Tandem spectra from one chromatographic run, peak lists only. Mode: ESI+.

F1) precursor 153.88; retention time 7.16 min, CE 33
BIG PEAKS: 135.17 135.89 | MID-SIZE PEAKS: 124.91 | SMALL PEAKS: 106.99 109.00 125.98 136.94 153.96

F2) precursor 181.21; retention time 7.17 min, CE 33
BIG PEAKS: 133.00 134.03 135.05 163.08 | MID-SIZE PEAKS: 132.36 162.05 164.07 | SMALL PEAKS: 136.09 161.01

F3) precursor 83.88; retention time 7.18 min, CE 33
BIG PEAKS: 83.85 | SMALL PEAKS: 56.05

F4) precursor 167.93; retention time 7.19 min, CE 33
BIG PEAKS: 83.92 120.88 121.92 139.07 140.07 149.07 149.92 151.01 | MID-SIZE PEAKS: 84.97 123.05 129.96 168.04 | SMALL PEAKS: 107.02 130.98 131.99 136.07 138.27 141.01

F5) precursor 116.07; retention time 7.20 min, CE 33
BIG PEAKS: 83.84 115.94 | MID-SIZE PEAKS: 86.92 96.89 | SMALL PEAKS: 88.03 98.05 98.96

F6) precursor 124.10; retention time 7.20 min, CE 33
BIG PEAKS: 106.96 123.86 | MID-SIZE PEAKS: 67.92 106.13 | SMALL PEAKS: 94.94

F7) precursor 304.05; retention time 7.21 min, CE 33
BIG PEAKS: 199.01 286.44 287.07 | SMALL PEAKS: 111.10 285.31

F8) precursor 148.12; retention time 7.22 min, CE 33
BIG PEAKS: 102.07 129.00 130.01 130.98 | MID-SIZE PEAKS: 100.93 118.96 120.98 | SMALL PEAKS: 73.95 87.98 102.90 132.04

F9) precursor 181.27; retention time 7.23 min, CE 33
BIG PEAKS: 133.11 134.09 135.04 | MID-SIZE PEAKS: 132.14 162.04 163.06 164.12 | SMALL PEAKS: 136.14

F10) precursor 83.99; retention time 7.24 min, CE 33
BIG PEAKS: 83.90

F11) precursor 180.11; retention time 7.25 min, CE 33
BIG PEAKS: 132.98 133.97 134.95 162.97 | MID-SIZE PEAKS: 131.89 151.03 160.92 162.01 | SMALL PEAKS: 123.06 152.07 179.98

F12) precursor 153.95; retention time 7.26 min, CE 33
BIG PEAKS: 135.86 | MID-SIZE PEAKS: 134.91 | SMALL PEAKS: 106.90 109.01 124.95 125.92 137.07 153.87

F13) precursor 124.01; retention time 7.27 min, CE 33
BIG PEAKS: 106.90 123.90 | MID-SIZE PEAKS: 67.88 106.04 | SMALL PEAKS: 78.91 94.88

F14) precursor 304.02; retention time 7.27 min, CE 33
BIG PEAKS: 199.26 286.44 287.06 | SMALL PEAKS: 110.87 198.60 285.20

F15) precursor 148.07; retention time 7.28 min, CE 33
BIG PEAKS: 101.93 128.96 129.94 131.08 | MID-SIZE PEAKS: 100.94 118.87 120.87 148.24 | SMALL PEAKS: 73.85 87.97

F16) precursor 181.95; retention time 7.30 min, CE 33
BIG PEAKS: 132.88 133.98 134.97 163.95 | MID-SIZE PEAKS: 135.93 163.22 | SMALL PEAKS: 160.99 161.99 165.02

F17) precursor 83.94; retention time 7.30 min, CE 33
BIG PEAKS: 83.83 | SMALL PEAKS: 54.94

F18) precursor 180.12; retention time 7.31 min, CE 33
BIG PEAKS: 132.94 134.01 134.95 162.94 | MID-SIZE PEAKS: 131.94 151.01 160.81 161.90 | SMALL PEAKS: 122.94 136.12 137.17 144.85 152.09 180.10

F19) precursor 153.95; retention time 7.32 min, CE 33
BIG PEAKS: 135.99 | MID-SIZE PEAKS: 135.14 | SMALL PEAKS: 107.06 108.97 124.96 125.98 137.00 153.95

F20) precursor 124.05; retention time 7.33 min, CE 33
BIG PEAKS: 106.83 123.98 | MID-SIZE PEAKS: 67.83 106.04 | SMALL PEAKS: 78.92 94.84

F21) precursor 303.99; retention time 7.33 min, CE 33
BIG PEAKS: 286.82 | MID-SIZE PEAKS: 199.17 | SMALL PEAKS: 111.06 285.44 286.11

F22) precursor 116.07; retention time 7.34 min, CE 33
BIG PEAKS: 83.79 115.97 | MID-SIZE PEAKS: 86.83 96.86 | SMALL PEAKS: 73.06 84.85 87.89 97.95 98.99

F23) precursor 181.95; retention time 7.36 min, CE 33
BIG PEAKS: 133.00 134.01 135.06 163.89 | MID-SIZE PEAKS: 136.06 162.98 | SMALL PEAKS: 161.83 164.92

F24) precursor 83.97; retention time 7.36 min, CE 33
BIG PEAKS: 83.83

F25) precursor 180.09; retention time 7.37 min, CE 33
BIG PEAKS: 133.04 134.04 135.03 161.93 162.91 | MID-SIZE PEAKS: 132.05 160.95 | SMALL PEAKS: 122.87 136.01 147.04 151.00 152.15 180.04

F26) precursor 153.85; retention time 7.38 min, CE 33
BIG PEAKS: 135.10 135.82 | MID-SIZE PEAKS: 124.93 | SMALL PEAKS: 106.99 108.99 126.02 136.89 153.94

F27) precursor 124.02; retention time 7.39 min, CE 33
BIG PEAKS: 106.87 123.98 | MID-SIZE PEAKS: 67.88 | SMALL PEAKS: 94.90 105.85

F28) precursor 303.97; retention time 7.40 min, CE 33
BIG PEAKS: 199.21 286.96 | MID-SIZE PEAKS: 286.05 | SMALL PEAKS: 110.99 285.23

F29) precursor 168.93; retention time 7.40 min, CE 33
BIG PEAKS: 141.02 149.92 151.04 | MID-SIZE PEAKS: 121.95 123.12 139.91 152.02 | SMALL PEAKS: 84.92

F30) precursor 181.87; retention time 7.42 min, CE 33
BIG PEAKS: 132.99 134.01 135.08 163.91 | MID-SIZE PEAKS: 136.08 163.13 | SMALL PEAKS: 160.93 161.90 164.99

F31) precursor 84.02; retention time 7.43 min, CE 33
BIG PEAKS: 83.86 | SMALL PEAKS: 74.04

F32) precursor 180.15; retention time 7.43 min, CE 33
BIG PEAKS: 132.95 133.94 135.01 162.06 162.99 | MID-SIZE PEAKS: 131.99 160.95 | SMALL PEAKS: 122.93 151.01 152.08 180.14

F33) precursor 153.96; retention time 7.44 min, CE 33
BIG PEAKS: 135.19 135.87 | MID-SIZE PEAKS: 124.86 | SMALL PEAKS: 106.92 108.96 125.99 136.94 153.90

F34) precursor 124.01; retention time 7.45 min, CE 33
BIG PEAKS: 106.87 123.99 | MID-SIZE PEAKS: 67.81 105.91 | SMALL PEAKS: 78.99 94.87

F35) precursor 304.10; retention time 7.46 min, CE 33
BIG PEAKS: 286.86 | MID-SIZE PEAKS: 199.12 | SMALL PEAKS: 285.15

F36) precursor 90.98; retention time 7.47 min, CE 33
BIG PEAKS: 90.94 | MID-SIZE PEAKS: 72.80 | SMALL PEAKS: 61.88

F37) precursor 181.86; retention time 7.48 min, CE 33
BIG PEAKS: 133.07 134.04 134.98 | MID-SIZE PEAKS: 163.13 164.01 | SMALL PEAKS: 136.05 161.99 165.05

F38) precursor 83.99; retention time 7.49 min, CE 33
BIG PEAKS: 83.84 | SMALL PEAKS: 82.91

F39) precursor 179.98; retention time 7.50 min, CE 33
BIG PEAKS: 133.03 133.98 161.99 163.02 | MID-SIZE PEAKS: 123.02 131.98 134.97 150.93 161.00 | SMALL PEAKS: 136.05 151.97 179.98

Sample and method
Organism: Nicotiana tabacum
Method: LC-MS positive ion mode, Thermo LTQ
Strain: White Burley
Material: leaf
Dataset: M-CMV infected Nicotiana tabacum
